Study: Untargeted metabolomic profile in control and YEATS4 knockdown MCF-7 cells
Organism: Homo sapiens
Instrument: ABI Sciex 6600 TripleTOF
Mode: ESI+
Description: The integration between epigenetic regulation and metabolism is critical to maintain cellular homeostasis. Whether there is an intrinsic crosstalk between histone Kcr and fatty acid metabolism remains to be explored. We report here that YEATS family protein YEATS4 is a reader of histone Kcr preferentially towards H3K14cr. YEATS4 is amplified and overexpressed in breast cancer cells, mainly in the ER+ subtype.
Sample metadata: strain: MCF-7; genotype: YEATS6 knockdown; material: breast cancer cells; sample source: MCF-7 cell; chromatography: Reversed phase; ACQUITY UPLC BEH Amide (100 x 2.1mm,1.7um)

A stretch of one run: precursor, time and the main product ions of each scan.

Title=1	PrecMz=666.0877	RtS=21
No.;MZ;Rel. Int.
1;71.9730;33
2;100.9412;33
3;136.0579;33
4;228.7897;33
5;230.0221;33
6;241.9463;33
7;247.9041;33
8;263.0371;49
9;285.1017;33
10;290.3268;33
11;295.8868;33
12;305.9521;33
13;342.2709;33
14;356.0220;33
15;372.9828;33
16;374.9694;49
17;377.0049;33
18;380.0069;33
19;388.9706;65
20;390.9659;65
21;412.0011;33
22;448.7795;33
23;494.0058;49
24;501.0051;81
25;509.0044;49
26;514.0356;100
27;516.0226;49
28;652.7665;65
$$$$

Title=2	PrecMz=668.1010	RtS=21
No.;MZ;Rel. Int.
1;156.0499;9
2;241.9757;5
3;293.0930;7
4;375.0050;24
5;377.0243;5
6;382.0291;3
7;391.0059;41
8;409.0134;3
9;486.0791;3
10;496.0322;15
11;497.0343;3
12;502.0695;8
13;503.0714;23
14;511.0398;31
15;512.0474;5
16;514.0465;3
17;515.0475;3
18;516.0718;89
19;517.0620;3
20;524.0424;6
21;528.0199;5
22;535.0639;5
23;556.0416;5
24;622.0994;6
25;650.0778;5
26;651.0886;20
27;654.8450;3
28;668.0992;100
$$$$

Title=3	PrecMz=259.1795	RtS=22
No.;MZ;Rel. Int.
1;43.0156;16
2;50.9025;16
3;55.0514;16
4;57.0673;24
5;59.0471;16
6;69.0653;40
7;76.9946;16
8;81.0645;16
9;87.0797;16
10;88.0080;16
11;95.0449;16
12;97.0958;16
13;101.0570;32
14;109.0570;16
15;111.1094;100
16;112.0134;16
17;115.0681;16
18;126.1178;16
19;139.1024;16
20;157.1150;16
21;166.8745;16
22;178.0494;16
23;185.1068;16
24;188.0725;32
25;203.0928;16
26;207.7798;16
27;208.0189;16
28;211.0928;16
$$$$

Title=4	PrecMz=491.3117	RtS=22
No.;MZ;Rel. Int.
1;57.0714;55
2;121.0660;2
3;135.0855;3
4;149.1031;31
5;205.1640;13
6;267.0477;4
7;271.1189;5
8;285.1358;2
9;286.1453;4
10;323.1179;32
11;379.1859;100
12;435.2515;76
13;491.3109;32
$$$$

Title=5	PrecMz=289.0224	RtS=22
No.;MZ;Rel. Int.
1;125.8339;100
2;140.0787;100
3;157.0516;100
4;176.9691;100
5;192.1532;100
6;194.1727;86
7;196.0946;86
8;201.1189;86
9;203.1408;100
10;204.1636;86
11;207.1948;86
12;207.8852;86
13;208.0493;86
14;209.0356;100
15;210.0670;86
16;211.9164;86
17;213.1559;86
18;213.8335;86
19;214.9693;86
20;215.2723;86
21;216.0421;86
22;218.7835;86
23;221.8895;86
24;225.2621;86
25;226.0262;86
26;227.1601;86
27;230.2822;86
28;253.7822;100
$$$$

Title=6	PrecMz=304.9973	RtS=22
No.;MZ;Rel. Int.
1;51.9410;50
2;55.0814;100
3;70.0774;50
4;78.0311;50
5;95.0591;50
6;118.8817;50
7;123.0534;50
8;136.9819;50
9;139.0639;50
10;147.1122;50
11;154.0880;50
12;155.9761;50
13;163.1494;50
14;165.9998;50
15;168.9918;50
16;189.8424;43
17;191.0701;43
18;192.9161;43
19;194.1596;43
20;195.0281;43
21;195.9123;43
22;196.0559;43
23;213.0569;50
24;231.0530;50
25;243.2168;50
26;260.3111;50
27;271.2091;50
28;287.8976;100
$$$$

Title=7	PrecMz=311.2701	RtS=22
No.;MZ;Rel. Int.
1;40.9678;13
2;42.9439;13
3;48.9243;13
4;50.9261;13
5;57.0703;38
6;59.0492;13
7;67.0554;13
8;69.0728;13
9;83.0861;13
10;97.1048;13
11;100.1149;13
12;123.0986;13
13;134.1560;13
14;136.0624;13
15;139.0556;13
16;149.1065;13
17;152.0606;13
18;155.0770;13
19;158.9653;13
20;167.1007;13
21;170.9449;13
22;176.0595;13
23;177.0941;25
24;180.0689;13
25;181.0774;13
26;223.9836;100
27;232.0967;25
28;250.9929;51
$$$$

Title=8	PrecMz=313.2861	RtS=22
No.;MZ;Rel. Int.
1;41.0443;33
2;48.9793;33
3;53.9534;33
4;55.0501;33
5;57.0693;33
6;65.0282;33
7;68.9245;33
8;81.0706;67
9;91.0599;100
10;95.0632;33
11;97.0729;33
12;109.0451;33
13;110.0689;33
14;121.0737;33
15;122.0747;33
16;123.0814;33
17;125.9954;33
18;134.0763;33
19;136.0624;67
20;149.0361;33
21;150.0329;33
22;173.9716;33
23;221.0968;33
24;223.9794;67
25;236.0400;33
26;242.0041;33
27;248.0869;33
28;250.0875;33
$$$$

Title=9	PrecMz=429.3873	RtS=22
No.;MZ;Rel. Int.
1;73.9639;50
2;82.9632;50
3;95.1235;50
4;100.0446;50
5;103.9003;50
6;116.1319;50
7;149.0276;50
8;151.9723;50
9;166.9227;50
10;167.8883;50
11;206.0305;50
12;215.2410;50
13;219.0661;50
14;221.9167;50
15;278.9850;43
16;283.9244;50
17;308.2691;50
18;317.1410;50
19;324.7114;50
20;352.0416;50
21;357.0881;100
22;359.7247;50
23;361.1361;50
24;365.2608;50
25;392.3604;50
26;392.9396;50
27;411.2932;50
28;425.0674;50
$$$$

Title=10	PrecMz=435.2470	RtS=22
No.;MZ;Rel. Int.
1;41.9896;50
2;55.0198;50
3;95.0536;50
4;123.8325;50
5;134.0811;50
6;140.9563;50
7;145.0637;50
8;189.0976;50
9;252.1319;50
10;258.8981;50
11;266.8892;50
12;267.0500;100
13;284.2016;50
14;286.7470;50
15;289.1605;50
16;304.0151;50
17;319.3799;50
18;323.1129;100
19;344.8458;50
20;345.2505;50
21;352.1497;50
22;358.8297;50
23;377.6741;50
24;379.1339;50
25;395.2553;50
26;397.8356;50
27;418.0701;50
28;429.2442;50
$$$$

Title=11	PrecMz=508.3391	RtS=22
No.;MZ;Rel. Int.
1;89.0607;67
2;91.0935;33
3;168.0686;33
4;180.1840;33
5;198.9216;33
6;229.9670;33
7;237.0559;33
8;262.0281;33
9;272.0244;33
10;290.3374;33
11;294.6928;33
12;310.2735;33
13;329.3776;33
14;331.0248;33
15;334.1619;33
16;334.9536;33
17;354.1172;33
18;379.1832;67
19;383.7561;33
20;385.8347;33
21;418.9354;33
22;419.2260;33
23;430.1677;33
24;435.2427;100
25;444.8800;33
26;476.8988;33
27;479.8989;33
28;491.3109;67
$$$$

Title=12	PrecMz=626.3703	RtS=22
No.;MZ;Rel. Int.
1;51.0164;33
2;71.9509;33
3;93.8653;33
4;102.8643;33
5;132.9704;33
6;136.0640;100
7;148.8063;33
8;170.8990;33
9;221.0968;67
10;248.9243;33
11;266.1046;33
12;294.2032;33
13;297.1030;33
14;316.2031;33
15;354.9614;33
16;364.8204;33
17;377.4337;33
18;386.9093;33
19;412.9394;33
20;426.9442;33
21;438.3708;33
22;491.2798;33
23;517.0140;33
24;527.0838;33
25;539.1547;33
26;545.1299;33
27;552.0919;33
28;562.5493;33
$$$$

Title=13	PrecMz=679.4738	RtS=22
No.;MZ;Rel. Int.
1;60.9125;33
2;89.9196;33
3;102.9969;33
4;133.0919;33
5;192.8420;33
6;203.8797;33
7;219.9844;33
8;240.7268;33
9;244.1580;33
10;255.9938;33
11;259.1764;33
12;286.2356;33
13;288.8069;33
14;295.1079;33
15;326.8040;33
16;340.7580;33
17;341.7628;33
18;345.1512;67
19;350.9771;33
20;370.4495;33
21;387.4154;33
22;400.4918;33
23;424.7256;33
24;429.6607;33
25;436.7187;33
26;438.1737;33
27;441.1854;33
28;679.4698;100
$$$$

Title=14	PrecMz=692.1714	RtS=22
No.;MZ;Rel. Int.
1;42.9577;50
2;76.1028;50
3;205.0714;50
4;216.0521;50
5;263.8855;50
6;280.2587;50
7;311.2669;50
8;320.0684;50
9;369.3629;50
10;384.7451;50
11;386.6965;50
12;389.2266;50
13;392.7168;100
14;453.2396;50
15;494.8466;43
16;495.6911;43
17;496.1606;43
18;496.8620;43
19;497.0124;50
20;499.4215;43
21;501.9058;43
22;504.8413;50
23;567.2557;50
24;578.4702;50
25;578.6459;50
26;600.0573;50
27;623.3971;50
28;678.9571;50
$$$$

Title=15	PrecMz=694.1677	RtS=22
No.;MZ;Rel. Int.
1;41.0245;1
2;83.9956;1
3;168.0139;1
4;189.0203;1
5;201.9858;1
6;216.0521;1
7;220.9484;1
8;242.0522;1
9;265.1906;1
10;277.0027;1
11;285.2426;1
12;292.8573;1
13;313.2885;1
14;324.9622;1
15;349.2941;1
16;352.3977;1
17;355.0223;1
18;360.9733;1
19;405.0496;1
20;408.1555;1
21;419.1023;1
22;421.9092;1
23;437.8649;1
24;578.1761;2
25;606.1870;2
26;632.1649;2
27;692.1561;2
28;694.1615;100
$$$$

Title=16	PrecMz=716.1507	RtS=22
No.;MZ;Rel. Int.
1;134.8226;8
2;156.8778;8
3;186.7760;8
4;204.0643;8
5;212.0959;8
6;225.9757;8
7;230.0011;8
8;246.9482;8
9;252.8219;8
10;253.9651;8
11;290.0501;8
12;312.3763;8
13;314.8376;8
14;316.8582;8
15;326.3266;8
16;340.0269;8
17;345.6710;8
18;369.2521;8
19;446.1704;8
20;470.0336;8
21;473.9509;8
22;478.2716;8
23;483.5571;8
24;514.1230;8
25;516.9725;8
26;531.8633;8
27;565.9377;15
28;694.1652;100
$$$$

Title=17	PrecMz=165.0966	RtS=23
No.;MZ;Rel. Int.
1;42.9419;21
2;62.0862;21
3;63.0198;21
4;66.0862;21
5;67.0539;25
6;68.9999;21
7;70.0040;21
8;75.8937;21
9;76.9428;21
10;79.8845;21
11;107.0237;25
12;113.1212;21
13;113.9537;21
14;114.9972;21
15;115.8835;21
16;116.0333;21
17;117.0604;21
18;117.8844;21
19;119.0806;100
20;121.8849;21
21;122.0820;25
22;124.0275;25
23;124.9715;21
24;127.9233;21
25;130.9209;21
26;132.0457;25
27;137.9446;25
28;165.1001;25
$$$$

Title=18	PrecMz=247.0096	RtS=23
No.;MZ;Rel. Int.
1;43.0186;5
2;67.0542;5
3;81.0706;10
4;84.0484;5
5;93.0610;5
6;99.0826;5
7;106.9449;5
8;110.0644;5
9;119.0380;10
10;121.0814;5
11;129.0759;5
12;131.0441;5
13;136.0656;100
14;147.0645;5
15;148.0701;5
16;149.0241;4
17;150.9725;4
18;152.8867;4
19;153.0222;4
20;154.9650;4
21;155.1015;4
22;157.8828;4
23;159.8046;4
24;161.0506;4
25;169.0849;5
26;184.1120;5
27;200.1444;5
28;235.7659;5
$$$$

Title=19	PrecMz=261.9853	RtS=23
No.;MZ;Rel. Int.
1;40.9507;33
2;89.0104;33
3;106.0052;33
4;128.0497;33
5;131.0392;33
6;133.0563;33
7;136.0640;100
8;137.0625;33
9;138.0565;33
10;159.1816;33
11;168.8968;29
12;169.9175;29
13;170.0237;29
14;171.0294;29
15;171.8483;29
16;174.1608;29
17;178.0305;29
18;178.1411;29
19;179.0764;29
20;181.0490;29
21;182.0337;33
22;183.8318;33
23;187.0585;33
24;188.1114;29
25;189.0648;33
26;233.0118;33
27;234.0943;33
28;255.0480;33
$$$$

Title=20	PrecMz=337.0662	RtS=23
No.;MZ;Rel. Int.
1;154.0898;1
2;182.0792;1
3;255.0907;11
4;256.0972;4
5;257.1035;2
6;271.0911;1
7;273.1010;2
8;337.0661;100
$$$$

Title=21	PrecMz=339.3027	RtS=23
No.;MZ;Rel. Int.
1;68.8954;6
2;83.0861;6
3;100.0770;6
4;101.0635;6
5;157.0786;6
6;172.2059;6
7;187.9591;6
8;202.1096;6
9;207.9128;6
10;210.0562;6
11;225.8003;5
12;228.1399;5
13;228.8027;5
14;231.0466;5
15;234.9509;5
16;236.1631;5
17;238.1477;5
18;240.1319;5
19;248.2286;6
20;252.9404;5
21;255.0884;25
22;256.1085;13
23;257.1103;6
24;257.7417;6
25;275.9207;6
26;302.1434;6
27;305.9835;6
28;337.0661;100
$$$$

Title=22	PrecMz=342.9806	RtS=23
No.;MZ;Rel. Int.
1;69.0693;50
2;77.0448;50
3;104.0479;50
4;110.1013;50
5;200.8190;50
6;208.0182;50
7;236.2732;43
8;236.7444;43
9;238.8835;43
10;240.2408;43
11;240.9733;43
12;241.2111;43
13;243.1993;50
14;244.2392;43
15;248.9664;43
16;250.9951;43
17;253.9136;43
18;254.7272;43
19;255.2950;43
20;257.1689;43
21;258.0960;43
22;261.0258;43
23;262.8022;43
24;263.0232;50
25;263.3310;43
26;287.9120;50
27;314.8102;50
28;339.0609;100
$$$$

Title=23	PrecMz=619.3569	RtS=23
No.;MZ;Rel. Int.
1;81.0744;8
2;95.0865;8
3;97.1006;8
4;121.1077;8
5;135.1165;8
6;137.1317;8
7;147.1208;13
8;149.1340;8
9;151.1556;4
10;161.1326;23
11;175.1544;17
12;179.1874;8
13;189.1711;8
14;193.2012;8
15;197.8408;4
16;201.1757;4
17;203.1739;4
18;205.1962;4
19;207.2224;8
20;215.1936;8
21;219.2200;4
22;221.2201;4
23;223.9899;4
24;250.9973;68
25;259.2601;8
26;369.3656;100
27;374.9750;8
28;592.3193;8
$$$$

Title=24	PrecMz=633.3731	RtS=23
No.;MZ;Rel. Int.
1;91.0573;3
2;109.1023;6
3;133.1114;9
4;135.1149;3
5;144.8116;3
6;147.1156;6
7;149.1408;11
8;152.0624;3
9;161.1326;6
10;165.1697;3
11;171.1011;3
12;175.1526;9
13;179.1799;3
14;189.1711;6
15;193.2071;3
16;243.2036;6
17;250.9973;14
18;265.0122;100
19;287.2780;6
20;295.2527;6
21;365.3467;6
22;369.3683;34
23;383.3322;9
24;561.2967;11
25;579.3256;6
26;588.3208;14
27;592.3500;27
28;606.3184;29
$$$$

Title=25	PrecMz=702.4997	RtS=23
No.;MZ;Rel. Int.
1;138.0466;33
2;142.9976;33
3;151.1038;33
4;152.0502;33
5;155.9849;33
6;163.1064;33
7;171.0993;67
8;176.9202;33
9;177.8299;33
10;192.2082;67
11;213.2354;33
12;216.2566;33
13;218.9870;33
14;219.1597;33
15;257.2343;33
16;259.1809;33
17;263.8421;33
18;265.0145;67
19;267.8383;33
20;318.9882;33
21;331.3394;33
22;347.6518;33
23;362.3363;67
24;369.3602;67
25;461.2180;67
26;592.3398;100
27;606.3115;67
28;702.4990;67
$$$$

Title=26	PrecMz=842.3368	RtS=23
No.;MZ;Rel. Int.
1;169.8057;7
2;177.9686;3
3;218.7542;3
4;222.0088;3
5;230.9164;3
6;237.0040;3
7;238.1889;3
8;240.0056;3
9;249.0108;3
10;250.9417;3
11;255.1827;3
12;257.2635;3
13;260.2726;3
14;273.8098;3
15;278.9991;3
16;286.2475;3
17;290.2488;3
18;301.7649;3
19;306.2933;3
20;326.7837;3
21;340.1564;3
22;346.9185;3
23;351.1772;3
24;358.7365;3
25;461.2120;3
26;472.3093;3
27;473.9723;100
28;842.3420;44
$$$$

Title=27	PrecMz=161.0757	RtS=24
No.;MZ;Rel. Int.
1;40.9084;86
2;41.0559;86
3;44.0094;86
4;49.9038;86
5;54.0322;86
6;59.0471;86
7;59.9903;86
8;64.8932;86
9;66.9228;86
10;68.0472;100
11;69.0373;86
12;71.0638;86
13;72.8939;86
14;74.0721;86
15;75.9843;86
16;86.1185;100
17;92.0425;100
18;105.0629;86
19;105.9506;86
20;107.1226;86
21;107.9036;86
22;112.0982;86
23;113.0240;100
24;115.0409;86
25;116.0455;100
26;119.0469;100
27;120.0472;100
28;133.0488;100
$$$$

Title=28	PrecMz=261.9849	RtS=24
No.;MZ;Rel. Int.
1;74.0595;50
2;94.8633;50
3;103.0383;50
4;104.0494;50
5;127.0751;50
6;139.1385;50
7;160.1156;50
8;167.1098;50
9;169.0009;50
10;173.0497;43
11;175.0242;50
12;175.8302;50
13;176.0987;43
14;176.9669;50
15;178.0736;43
16;181.8631;43
17;182.0280;100
18;182.2006;43
19;182.9925;43
20;188.9798;43
21;190.0613;43
22;191.8694;43
23;230.8138;50
24;234.0965;50
25;236.0724;50
26;240.2626;50
27;244.1118;50
28;247.0785;50
$$$$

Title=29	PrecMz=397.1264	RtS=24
No.;MZ;Rel. Int.
1;81.0757;17
2;95.0865;17
3;105.0682;17
4;121.0984;34
5;127.1480;17
6;131.0907;17
7;145.1060;34
8;151.0554;17
9;157.1420;17
10;168.1524;17
11;171.0349;17
12;183.0876;17
13;191.1439;17
14;200.2578;17
15;200.9306;17
16;224.8995;17
17;253.2199;17
18;259.2126;17
19;261.0349;34
20;271.1165;17
21;275.0577;51
22;285.1310;17
23;287.1041;17
24;288.1338;17
25;289.0697;68
26;291.9969;17
27;301.3719;17
28;397.1211;100
$$$$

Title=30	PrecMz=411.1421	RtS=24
No.;MZ;Rel. Int.
1;83.0656;25
2;167.1371;25
3;172.1210;25
4;187.9611;25
5;193.1895;25
6;199.1179;25
7;211.0881;25
8;243.1993;25
9;249.1416;25
10;261.0281;25
11;266.0266;25
12;266.9030;21
13;267.0545;21
14;267.3164;21
15;268.1075;21
16;268.2870;21
17;268.8535;21
18;270.1386;21
19;270.7464;21
20;270.9130;21
21;275.0554;25
22;280.0659;25
23;280.1811;25
24;289.0697;100
25;313.8584;25
26;339.8247;25
27;397.1323;25
28;411.1393;100
$$$$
